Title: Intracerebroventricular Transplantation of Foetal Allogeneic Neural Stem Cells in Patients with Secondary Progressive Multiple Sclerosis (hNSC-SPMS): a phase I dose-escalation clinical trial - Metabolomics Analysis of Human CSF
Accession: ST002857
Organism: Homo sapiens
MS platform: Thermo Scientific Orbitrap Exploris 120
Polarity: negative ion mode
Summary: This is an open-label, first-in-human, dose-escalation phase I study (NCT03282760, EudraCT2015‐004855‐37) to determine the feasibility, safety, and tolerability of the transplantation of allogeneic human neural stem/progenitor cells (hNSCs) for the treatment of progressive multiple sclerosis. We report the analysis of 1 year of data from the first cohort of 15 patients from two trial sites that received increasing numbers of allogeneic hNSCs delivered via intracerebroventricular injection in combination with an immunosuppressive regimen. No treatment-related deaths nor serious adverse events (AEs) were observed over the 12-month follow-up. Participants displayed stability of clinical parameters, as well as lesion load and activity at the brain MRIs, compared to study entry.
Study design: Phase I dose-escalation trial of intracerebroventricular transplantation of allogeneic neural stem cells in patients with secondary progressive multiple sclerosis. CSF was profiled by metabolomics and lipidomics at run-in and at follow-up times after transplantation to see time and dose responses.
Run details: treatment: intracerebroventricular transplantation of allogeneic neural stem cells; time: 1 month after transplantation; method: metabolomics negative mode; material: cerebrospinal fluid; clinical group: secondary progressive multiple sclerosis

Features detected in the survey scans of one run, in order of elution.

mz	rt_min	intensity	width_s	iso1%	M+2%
574.1086	2.93	4.6e5	5	-	-
275.0544	2.93	3.8e5	6	-	-
161.0455	2.94	1.8e5	10	-	-
576.1063	2.94	9.7e4	4	-	-
298.1564	2.94	8.0e4	6	-	-
597.5284	2.94	7.9e4	5	-	-
811.1422	2.94	3.9e5	3	71	82
687.1129	2.94	2.9e5	3	35	-
136.8632	2.94	2.6e5	4	-	-
840.1605	2.94	9.2e4	2	-	-
537.3834	2.94	8.1e4	4	-	-
669.2983	2.94	7.6e4	4	-	-
201.9574	2.94	7.1e4	2	-	-
515.2813	2.94	6.6e4	2	-	-
391.3060	2.95	7.7e5	7	-	-
821.1167	2.95	4.7e5	2	63	57
731.0665	2.95	4.7e5	2	54	47
595.1020	2.95	4.1e5	2	-	-
655.1228	2.95	1.6e5	1	48	-
815.1383	2.95	1.6e5	3	45	-
885.1123	2.95	1.6e5	2	86	-
884.1120	2.95	1.5e5	2	-	-
838.1608	2.95	1.3e5	2	-	-
597.0988	2.95	1.2e5	2	48	-
523.0622	2.95	1.1e5	1	-	-
157.0870	2.95	7.4e4	4	-	-
365.0881	2.95	6.6e4	3	-	-
507.0307	2.95	6.5e4	3	-	-
143.1078	2.95	6.5e4	5	-	-
65.0145	2.95	7.0e5	2	-	-
857.0930	2.95	4.7e5	2	85	106
953.1227	2.95	1.7e5	8	-	-
277.0513	2.95	1.5e5	6	-	-
631.0786	2.95	1.4e5	1	62	-
723.1075	2.95	1.2e5	1	73	-
101.0244	2.95	1.1e5	9	-	-
448.0637	2.95	9.0e4	5	-	-
366.2221	2.95	6.1e4	6	-	-
511.1083	2.96	8.2e5	2	32	55
685.1156	2.96	6.2e5	4	53	-
535.1529	2.96	5.5e5	1	36	17
538.1275	2.96	1.2e5	1	-	-
194.9058	2.96	1.2e5	3	-	-
392.3173	2.96	1.0e5	2	-	-
225.0077	2.96	1.0e5	6	-	-
504.1220	2.96	9.8e4	3	-	-
525.2012	2.96	8.5e4	6	-	-
132.8679	2.96	8.7e5	10	-	-
87.0088	2.96	1.7e5	9	-	-
118.9695	2.96	9.3e4	6	-	-
285.0832	2.96	8.6e4	6	-	-
955.1209	2.96	1.2e5	4	-	-
449.0608	2.96	8.0e4	2	-	-
801.1079	2.97	2.7e5	5	-	-
423.0741	2.97	2.7e5	7	34	-
377.2903	2.97	9.3e4	7	-	-
372.2940	2.97	8.9e4	6	-	-
142.0203	2.97	7.2e4	7	-	-
655.1410	2.97	7.1e4	5	-	-
156.9909	2.97	7.0e4	3	-	-
214.8593	2.97	6.5e4	6	-	-
729.1780	2.97	1.2e6	5	64	41
93.0206	2.97	1.3e5	4	-	-
587.1063	2.97	9.8e4	2	-	-
707.0764	2.97	9.5e4	2	-	-
654.1444	2.97	9.4e4	6	-	-
502.0870	2.97	7.2e4	4	-	-
374.0441	2.98	3.2e5	2	-	-
445.0846	2.98	3.1e5	2	40	-
375.0420	2.98	2.4e5	2	-	-
708.0765	2.98	7.6e4	4	-	-
159.9425	2.98	6.2e4	7	-	-
371.0659	2.98	1.1e6	1	21	16
721.1283	2.98	8.8e5	2	51	69
149.0096	2.98	5.1e5	5	-	-
447.0640	2.98	3.2e5	6	-	-
748.1462	2.98	2.8e5	2	57	-
116.9724	2.98	2.3e5	7	-	-
802.1085	2.98	1.9e5	5	-	-
726.1781	2.98	1.8e5	5	-	-
507.0852	2.98	1.1e5	2	-	-
301.0234	2.98	1.1e5	1	-	-
519.1036	2.98	8.5e4	4	-	-
463.0959	2.98	7.4e4	2	-	-
190.8847	2.98	7.0e4	6	-	-
590.3385	2.98	6.6e4	2	-	-
209.0127	2.99	2.8e5	2	-	-
727.1793	2.99	1.5e5	2	64	-
431.0692	2.99	1.1e5	2	-	-
167.0201	2.99	9.3e4	2	-	-
387.0972	2.99	7.3e4	5	-	-
80.0016	2.99	7.0e4	6	-	-
765.1754	2.99	6.2e4	2	-	-
415.3065	2.99	1.1e6	3	28	4
391.2621	2.99	4.0e5	3	21	30
401.2907	2.99	1.2e5	3	-	-
201.9575	2.99	8.0e4	2	-	-
217.8539	2.99	7.5e4	6	-	-
249.0779	2.99	6.9e4	4	-	-
390.0763	2.99	6.4e4	2	-	-
267.2330	3.00	5.3e5	3	26	-
136.8632	3.00	2.6e5	5	-	-
419.1515	3.00	1.5e5	6	-	-
343.1709	3.00	6.4e4	4	-	-
631.0786	3.00	1.1e5	1	-	-
599.0777	3.00	8.5e4	1	-	-
870.1647	3.00	7.3e4	5	-	-
143.9914	3.00	7.1e4	6	-	-
809.1622	3.00	6.3e4	2	-	-
585.5284	3.00	6.2e4	2	-	-
367.2617	3.01	1.0e6	6	-	-
392.3094	3.01	1.9e5	7	-	-
174.8871	3.01	1.8e5	4	-	-
357.0140	3.01	9.1e4	5	-	-
869.1641	3.01	7.5e4	5	-	-
425.1855	3.01	6.4e4	6	-	-
130.9573	3.01	6.3e4	5	-	-
403.3065	3.01	6.7e5	1	18	-
857.0932	3.01	4.8e5	2	57	66
379.2622	3.01	2.5e5	1	-	-
92.9280	3.01	1.7e5	7	-	-
94.9251	3.01	1.1e5	2	-	-
381.2591	3.01	8.4e4	1	-	-
146.9660	3.01	8.1e4	6	-	-
351.2026	3.01	6.4e4	2	-	-
80.9169	3.02	5.0e5	6	-	-
675.0961	3.02	1.1e5	2	-	-
603.0858	3.03	5.4e5	2	44	26
599.0601	3.03	3.1e5	2	-	-
727.0741	3.03	2.4e5	1	-	-
600.0609	3.03	2.0e5	1	-	-
93.0206	3.03	1.8e5	4	-	-
657.1385	3.04	1.1e6	2	47	26
509.0644	3.04	9.4e5	2	38	23
671.1542	3.04	6.9e5	1	47	25
539.0932	3.04	4.4e5	2	57	37
567.0879	3.04	2.9e5	2	51	-
725.1260	3.04	2.5e5	1	46	-
732.1345	3.04	2.2e5	2	65	-
579.0416	3.04	1.6e5	2	-	-
453.0367	3.04	1.5e5	2	-	-
699.1485	3.04	1.3e5	2	-	-
467.0535	3.04	1.1e5	1	-	-
701.1462	3.04	8.4e4	2	-	-
606.0608	3.04	7.5e4	2	-	-
160.9374	3.04	7.1e4	6	-	-
304.9642	3.04	3.4e5	2	-	-
437.0250	3.04	1.8e5	2	-	-
701.1644	3.04	1.7e5	1	53	-
884.1115	3.04	1.7e5	2	71	-
786.1100	3.04	8.6e4	3	-	-
887.1097	3.04	6.7e4	3	-	-
232.9247	3.04	6.3e4	6	-	-
598.0812	3.05	9.6e5	3	55	23
745.1175	3.05	2.8e5	1	66	45
751.1270	3.05	2.0e5	3	-	-
805.0663	3.05	1.4e5	1	-	-
655.0676	3.05	1.4e5	2	-	-
728.1035	3.05	1.3e5	4	-	-
527.0734	3.05	1.2e5	1	-	-
185.0748	3.05	1.1e5	2	-	-
138.8602	3.05	1.1e5	2	-	-
601.0576	3.05	1.0e5	2	-	-
158.9118	3.05	6.5e4	12	-	-
126.9647	3.05	7.2e5	12	-	-
787.1459	3.05	8.4e4	2	-	-
266.1513	3.05	6.1e4	5	-	-
789.1444	3.05	5.4e5	3	78	57
821.1164	3.05	4.1e5	2	72	59
685.1153	3.06	1.0e6	2	58	42
806.1344	3.06	6.9e5	2	73	51
811.1423	3.06	6.0e5	2	65	95
661.1253	3.06	2.1e5	2	-	-
881.0829	3.06	1.8e5	2	76	76
663.1219	3.06	1.4e5	1	65	-
341.2697	3.06	1.2e5	2	-	-
315.0578	3.06	7.6e4	5	-	-
703.1176	3.06	7.4e4	3	-	-
707.0766	3.06	3.6e5	2	64	66
579.0702	3.06	2.4e5	3	46	31
838.1612	3.06	1.8e5	2	68	51
535.1531	3.06	1.6e5	1	-	-
919.0577	3.06	1.3e5	2	-	-
734.0950	3.06	1.3e5	2	61	-
581.0497	3.06	9.5e4	3	53	-
918.0604	3.06	9.3e4	3	-	-
653.0876	3.06	9.2e4	2	-	-
822.1661	3.06	8.9e4	2	-	-
315.0819	3.06	8.1e4	4	-	-
760.1708	3.06	7.1e4	1	75	-
669.1207	3.07	7.7e5	3	67	43
727.1032	3.07	2.3e5	3	-	-
752.1246	3.07	1.7e5	1	-	-
750.1266	3.07	3.4e5	3	-	-
795.1472	3.07	3.0e5	3	66	85
118.9695	3.07	1.1e5	4	-	-
816.1372	3.07	9.2e4	2	-	-
823.1669	3.07	8.0e4	2	-	-
759.1708	3.07	7.6e4	2	-	-
465.1443	3.07	7.0e4	1	-	-
136.8632	3.08	2.3e5	3	-	-
116.9724	3.08	2.3e5	13	-	-
431.0325	3.08	1.7e5	4	35	-
372.2940	3.08	8.2e4	5	-	-
349.0551	3.08	7.8e4	10	-	-
160.9371	3.08	7.2e4	1	-	-
596.1022	3.08	2.3e5	4	-	-
593.3731	3.08	2.2e5	5	38	-
316.0746	3.08	8.5e4	6	-	-
391.2621	3.08	6.1e4	4	-	-
155.0018	3.09	5.9e5	11	-	-
180.0336	3.09	1.3e5	11	-	-
425.0710	3.09	1.3e5	18	-	-
366.2220	3.09	9.5e4	5	-	-
329.2883	3.09	7.5e4	11	-	-
520.3935	3.09	7.0e4	10	-	-
655.1228	3.09	6.9e4	1	-	-
153.8686	3.09	6.3e4	2	-	-
171.1391	3.09	6.3e4	10	-	-
71.0138	3.09	6.3e4	10	-	-
80.9169	3.09	4.6e5	4	-	-
523.0621	3.09	2.4e5	1	30	30
473.3850	3.09	2.4e5	5	-	-
449.2945	3.09	1.7e5	5	-	-
129.0557	3.09	1.5e5	4	-	-
535.4132	3.09	9.2e4	3	-	-
371.1381	3.09	7.9e4	3	-	-
377.2903	3.09	6.9e4	11	-	-
179.0350	3.09	6.8e4	11	-	-
221.0668	3.09	6.8e4	17	-	-
255.0878	3.09	6.4e4	5	-	-
551.3625	3.09	6.2e4	3	-	-
445.1392	3.09	5.0e5	2	24	19
745.1181	3.09	1.6e5	2	57	46
783.0921	3.09	1.3e5	2	-	-
781.0943	3.09	1.1e5	1	69	-
163.0399	3.09	8.5e4	4	-	-
126.9359	3.09	8.1e4	12	-	-
375.0245	3.09	7.6e4	3	-	-
509.1187	3.09	6.9e4	8	-	-
237.0986	3.09	6.2e4	4	-	-
857.0931	3.10	1.2e6	2	63	81
821.1166	3.10	6.0e5	2	68	46
884.1120	3.10	2.8e5	2	74	66
505.0515	3.10	1.3e5	5	-	-
806.1043	3.10	8.4e4	1	-	-
171.1027	3.10	7.9e4	10	-	-
157.1234	3.10	7.9e4	11	-	-
179.0562	3.10	6.6e4	6	-	-
502.0873	3.10	6.1e4	11	-	-
224.0279	3.11	7.9e5	4	-	-
225.0251	3.11	5.2e5	4	-	-
385.1180	3.11	4.6e5	2	27	19
248.0800	3.11	4.2e5	20	-	-
533.3519	3.11	2.2e5	5	50	-
241.0390	3.11	1.8e5	2	-	-
421.0947	3.11	1.3e5	1	-	-
160.9369	3.11	8.9e4	2	-	-
226.0248	3.11	8.6e4	2	-	-
121.0295	3.11	8.3e4	6	-	-
149.0608	3.11	8.1e4	13	-	-
172.9579	3.11	8.0e4	5	-	-
463.0959	3.11	8.0e4	1	-	-
357.0137	3.11	7.8e4	4	-	-
306.2011	3.11	7.2e4	5	-	-
377.2986	3.11	6.3e4	3	-	-
379.2621	3.11	1.4e6	2	22	38
445.0848	3.11	9.7e5	2	35	22
299.0264	3.11	7.3e5	2	-	-
371.0659	3.11	3.6e5	2	26	17
136.8632	3.11	2.1e5	2	-	-
300.0258	3.11	1.4e5	2	-	-
465.3074	3.11	1.2e5	5	-	-
505.1059	3.11	1.1e5	2	-	-
481.0615	3.11	1.0e5	2	-	-
389.0765	3.11	7.4e4	5	-	-
600.1279	3.11	6.3e4	2	-	-
491.3590	3.12	3.1e5	2	37	-
467.3145	3.12	2.3e5	2	-	-
519.3907	3.12	2.1e5	5	-	-
301.0233	3.12	1.1e5	2	-	-
469.3114	3.12	8.5e4	1	-	-
132.8679	3.12	8.0e5	3	-	-
551.1299	3.12	5.8e5	2	37	28
389.0402	3.12	2.6e5	1	-	-
521.1008	3.12	2.3e5	2	31	-
519.1037	3.12	1.7e5	1	-	-
227.2017	3.12	1.0e5	6	-	-
767.0429	3.12	9.1e4	1	45	77
614.1254	3.13	6.7e5	1	51	29
83.0251	3.13	3.4e5	1	-	-
94.9808	3.13	1.7e5	12	-	-
82.9542	3.13	1.4e5	23	-	-
659.0979	3.13	1.4e5	2	-	-
393.2960	3.13	1.1e5	9	-	-
599.5258	3.13	9.3e4	2	-	-
201.9574	3.13	8.8e4	6	-	-
485.2710	3.13	7.9e4	9	-	-
158.8710	3.13	7.5e4	14	-	-
799.0693	3.13	7.2e4	2	-	-
347.0940	3.13	6.2e4	8	-	-
126.9646	3.13	7.0e5	3	-	-
871.1434	3.13	1.1e5	2	70	94
687.5777	3.13	7.5e4	2	-	-
800.0696	3.13	6.4e4	2	71	-
128.0353	3.13	6.3e4	10	-	-
723.1261	3.13	6.1e4	5	-	-
337.2361	3.14	8.8e5	3	19	-
536.3809	3.14	2.1e5	12	-	-
721.1284	3.14	1.2e5	2	-	-
525.1119	3.14	1.1e5	6	-	-
660.0951	3.14	1.1e5	1	-	-
421.1484	3.14	9.9e4	9	-	-
309.1742	3.14	9.7e4	14	-	-
163.0400	3.14	7.5e4	8	-	-
595.1019	3.14	9.0e5	2	46	25
631.0784	3.14	8.1e5	2	53	74
511.3585	3.14	8.1e5	11	26	-
511.4733	3.14	7.4e5	1	34	-
275.0544	3.14	6.9e5	10	9	39
417.3406	3.14	6.1e5	7	24	-
533.4552	3.14	6.0e5	2	37	-
136.8917	3.14	5.1e5	18	-	-
495.3180	3.14	4.8e5	2	27	-
313.1916	3.14	4.2e5	2	15	31
658.0974	3.14	2.6e5	2	-	-
561.4378	3.14	1.5e5	2	-	-
441.2629	3.14	1.3e5	9	-	-
340.2105	3.14	1.3e5	2	-	-
717.3563	3.14	1.2e5	2	62	-
562.4406	3.14	1.2e5	2	-	-
663.5057	3.14	1.1e5	2	-	-
789.5922	3.14	1.1e5	2	64	-
291.2096	3.14	9.4e4	1	-	-
807.6026	3.14	8.4e4	2	66	-
171.8319	3.14	7.3e4	3	-	-
783.0738	3.14	7.1e4	2	-	-
785.0721	3.14	6.9e4	2	-	-
729.6255	3.14	7.4e5	2	45	-
613.5593	3.14	1.1e5	2	58	-
276.0538	3.14	6.5e4	11	-	-
792.3768	3.15	1.3e5	1	59	-
301.2385	3.15	1.1e5	2	-	-
323.2204	3.15	1.0e5	3	-	-
881.0827	3.15	9.7e4	2	-	-
789.0355	3.15	5.1e5	1	71	53
80.9168	3.15	4.2e5	2	-	-
311.2956	3.15	3.1e5	3	18	-
927.3398	3.15	3.0e5	1	85	63
791.3749	3.15	1.4e5	2	-	-
395.1507	3.15	1.2e5	2	-	-
882.0832	3.15	8.8e4	2	75	-
917.0595	3.15	7.6e4	3	78	92
241.0726	3.15	6.9e4	11	-	-
731.1209	3.16	1.0e6	2	58	45
136.8632	3.16	1.9e5	2	-	-
717.1052	3.16	1.9e5	1	65	52
955.1216	3.16	7.2e4	3	69	-
533.1837	3.16	7.1e4	2	-	-
118.9328	3.16	3.2e5	19	-	-
161.9136	3.17	2.0e5	11	-	-
130.9573	3.17	8.1e4	11	-	-
342.1777	3.17	7.2e4	6	-	-
255.0878	3.17	7.1e4	5	-	-
366.2686	3.17	7.9e5	10	-	-
221.1214	3.17	6.5e5	12	12	-
126.9050	3.17	5.6e5	2	-	-
893.1561	3.17	5.2e5	4	77	63
118.9696	3.17	1.1e5	5	-	-
953.1228	3.17	7.8e4	6	76	-
160.9374	3.17	7.0e4	4	-	-
159.0663	3.17	6.5e4	5	-	-
595.1561	3.18	1.2e6	3	43	25
445.0848	3.18	1.1e6	4	30	22
126.9646	3.18	5.9e5	2	-	-
256.8463	3.18	1.5e5	5	-	-
425.1854	3.18	1.3e5	5	-	-
373.0626	3.18	6.6e4	2	-	-
307.1945	3.18	6.3e4	5	-	-
929.1327	3.18	5.3e5	3	74	80
598.1308	3.18	4.5e5	3	37	22
575.1050	3.18	3.6e5	4	34	-
581.1403	3.18	2.1e5	3	46	-
956.1512	3.18	1.3e5	2	75	80
372.0653	3.18	8.8e4	4	-	-
517.1521	3.18	8.4e4	2	-	-
351.2028	3.18	7.2e4	11	-	-
159.9425	3.18	6.6e4	9	-	-
808.1144	3.18	1.2e5	2	48	-
389.0766	3.18	7.8e4	3	-	-
745.1184	3.19	3.5e5	2	64	56
595.1017	3.19	3.0e5	2	50	-
377.2365	3.19	2.1e5	2	25	-
755.6409	3.19	9.8e4	2	54	-
337.3114	3.19	8.4e4	3	-	-
339.2070	3.19	7.2e4	3	-	-
611.5441	3.19	5.4e5	2	41	-
781.0949	3.19	3.1e5	2	67	83
363.2518	3.19	2.1e5	2	-	-
655.0689	3.19	1.3e5	2	63	45
